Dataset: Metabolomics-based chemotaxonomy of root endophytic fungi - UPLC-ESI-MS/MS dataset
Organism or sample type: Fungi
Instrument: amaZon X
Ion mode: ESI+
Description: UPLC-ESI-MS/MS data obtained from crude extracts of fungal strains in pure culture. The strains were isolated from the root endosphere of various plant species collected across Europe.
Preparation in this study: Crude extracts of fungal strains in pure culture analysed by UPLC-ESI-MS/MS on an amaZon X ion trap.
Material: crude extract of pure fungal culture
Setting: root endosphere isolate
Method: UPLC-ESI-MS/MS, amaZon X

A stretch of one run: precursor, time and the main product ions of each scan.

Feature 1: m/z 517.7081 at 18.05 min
"m/z","intensity"
"163.071","9"
"215.260","10"
"243.144","9"
"257.169","23"
"283.101","13"
"297.210","15"
"363.165","9"
"381.198","18"
"393.121","11"
"401.301","9"
"419.304","100"
"420.309","26"
"433.217","16"
"437.343","48"
"438.360","12"
"461.162","17"
"495.335","9"
"495.543","9"

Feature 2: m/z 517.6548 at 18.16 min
"m/z","intensity"
"263.043","17"
"297.124","29"
"309.224","21"
"325.255","18"
"335.243","20"
"365.064","22"
"367.139","31"
"376.277","24"
"379.906","18"
"381.183","48"
"391.133","18"
"401.267","18"
"419.305","100"
"420.391","24"
"421.247","18"
"437.333","87"
"438.419","41"
"461.121","27"

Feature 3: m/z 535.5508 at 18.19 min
"m/z","intensity"
"301.201","70"
"311.035","16"
"409.159","81"
"423.055","13"
"437.313","100"
"438.337","14"
"455.146","17"
"455.423","28"
"456.219","11"
"472.991","18"
"478.489","14"
"492.514","13"
"503.481","13"
"506.252","13"
"515.371","18"
"517.226","12"
"518.524","14"
"533.350","15"

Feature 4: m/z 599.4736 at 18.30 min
"m/z","intensity"
"337.182","71"
"345.928","39"
"436.274","50"
"504.897","50"
"506.709","40"
"519.234","49"
"520.147","70"
"529.022","57"
"535.104","54"
"541.772","40"
"554.225","100"
"555.135","70"
"561.742","69"
"569.869","44"
"579.303","41"
"580.874","54"
"582.993","61"
"585.867","37"

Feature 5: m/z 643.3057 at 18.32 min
"m/z","intensity"
"299.147","52"
"301.116","52"
"449.199","87"
"477.149","76"
"493.221","81"
"511.308","50"
"533.991","72"
"542.704","83"
"555.071","95"
"556.126","54"
"580.616","69"
"582.380","50"
"597.431","80"
"599.250","98"
"623.514","65"
"628.835","100"
"633.178","87"
"638.632","48"

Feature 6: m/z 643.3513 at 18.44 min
"m/z","intensity"
"449.178","52"
"519.928","58"
"542.217","60"
"542.696","100"
"550.886","59"
"552.037","56"
"552.928","63"
"555.326","64"
"561.872","65"
"578.931","43"
"591.991","51"
"597.023","44"
"597.694","77"
"598.228","60"
"599.327","72"
"615.561","50"
"618.085","70"
"625.586","58"

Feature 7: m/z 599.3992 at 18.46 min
"m/z","intensity"
"449.186","40"
"493.178","46"
"498.968","68"
"500.429","42"
"511.148","37"
"518.836","47"
"537.681","43"
"552.115","59"
"554.784","61"
"555.266","100"
"557.335","42"
"558.897","38"
"562.116","46"
"576.240","39"
"577.241","46"
"578.803","40"
"579.491","37"
"585.921","44"

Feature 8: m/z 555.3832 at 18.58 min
"m/z","intensity"
"361.873","28"
"362.994","39"
"383.241","22"
"455.227","69"
"456.098","29"
"462.928","22"
"481.334","27"
"496.123","33"
"512.199","24"
"512.849","20"
"513.709","29"
"519.548","48"
"524.056","38"
"525.058","22"
"527.421","31"
"538.967","100"
"552.502","42"
"553.712","33"

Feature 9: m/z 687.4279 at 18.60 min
"m/z","intensity"
"249.959","47"
"430.991","50"
"493.245","49"
"521.053","73"
"586.522","69"
"587.512","80"
"597.450","100"
"610.319","71"
"611.841","71"
"639.540","57"
"640.507","51"
"641.365","75"
"643.381","86"
"651.127","51"
"664.585","55"
"668.317","87"
"669.316","63"
"678.466","78"

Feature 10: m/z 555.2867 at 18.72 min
"m/z","intensity"
"362.845","44"
"455.040","72"
"455.275","81"
"492.332","60"
"493.209","85"
"494.985","43"
"496.992","53"
"498.222","64"
"507.679","57"
"511.230","99"
"513.124","39"
"524.799","67"
"524.997","62"
"528.539","66"
"533.651","46"
"538.101","38"
"538.988","100"
"552.766","41"

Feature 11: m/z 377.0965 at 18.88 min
"m/z","intensity"
"157.150","16"
"159.115","50"
"171.105","21"
"197.049","30"
"209.080","14"
"212.211","14"
"225.099","13"
"226.086","19"
"249.157","24"
"250.104","47"
"251.139","100"
"252.125","58"
"253.164","37"
"293.166","15"
"330.009","21"
"361.267","23"
"362.275","20"
"364.866","13"

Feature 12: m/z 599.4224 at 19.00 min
"m/z","intensity"
"427.084","17"
"449.159","56"
"493.199","18"
"494.711","18"
"500.179","24"
"505.834","17"
"523.212","18"
"523.932","23"
"540.953","50"
"541.493","30"
"554.459","21"
"555.274","100"
"556.272","26"
"557.273","22"
"577.498","29"
"579.553","33"
"581.921","22"
"585.056","20"
